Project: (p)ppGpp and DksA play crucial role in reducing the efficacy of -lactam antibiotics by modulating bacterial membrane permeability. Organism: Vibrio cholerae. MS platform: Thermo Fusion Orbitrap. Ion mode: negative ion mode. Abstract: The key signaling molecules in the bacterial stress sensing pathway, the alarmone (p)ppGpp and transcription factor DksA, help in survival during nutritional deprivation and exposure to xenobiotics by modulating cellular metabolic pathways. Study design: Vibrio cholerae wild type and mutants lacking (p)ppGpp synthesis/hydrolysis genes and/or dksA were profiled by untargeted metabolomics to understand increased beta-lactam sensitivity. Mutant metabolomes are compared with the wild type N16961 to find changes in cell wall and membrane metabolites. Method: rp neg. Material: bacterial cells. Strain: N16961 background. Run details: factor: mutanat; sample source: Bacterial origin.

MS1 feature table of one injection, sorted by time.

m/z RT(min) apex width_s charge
919.474 10.16 1.2e4 12 -
335.013 10.16 9.8e3 18 -
695.014 10.16 9.0e3 11 -
788.478 10.19 2.8e4 37 -
509.289 10.19 1.8e4 25 -
218.988 10.19 9.7e3 12 -
449.023 10.19 9.5e3 36 -
206.989 10.19 9.1e3 11 -
776.553 10.19 8.1e3 55 -
183.066 10.22 3.3e4 157 -
851.487 10.22 3.3e4 23 -
772.467 10.22 3.0e4 25 -
777.504 10.22 2.7e4 25 1
307.138 10.22 1.5e4 14 -
368.999 10.22 1.3e4 37 -
744.555 10.22 1.0e4 39 -
707.014 10.22 1.0e4 7 -
490.975 10.22 9.4e3 9 -
701.003 10.22 9.4e3 25 -
289.008 10.25 7.2e3 105 -
323.107 10.31 3.3e4 9 -
264.003 10.31 3.2e4 7 -
980.665 10.31 3.2e4 9 -
395.106 10.31 1.4e4 7 -
307.159 10.33 2.4e4 9 -
265.199 10.36 2.3e4 9 -
70.117 10.36 1.5e4 7 -
585.290 10.36 1.2e4 7 -
297.089 10.39 1.8e4 9 -
387.115 10.39 6.0e3 44 -
382.131 10.42 3.3e4 9 -
501.115 10.42 1.6e4 9 -
295.799 10.42 1.1e4 7 -
427.111 10.42 1.0e4 7 -
452.279 10.42 9.2e3 20 -
361.010 10.42 6.2e3 12 -
297.217 10.45 2.3e4 9 -
355.112 10.45 2.1e4 12 -
986.653 10.45 1.2e4 9 -
205.009 10.45 6.4e3 30 -
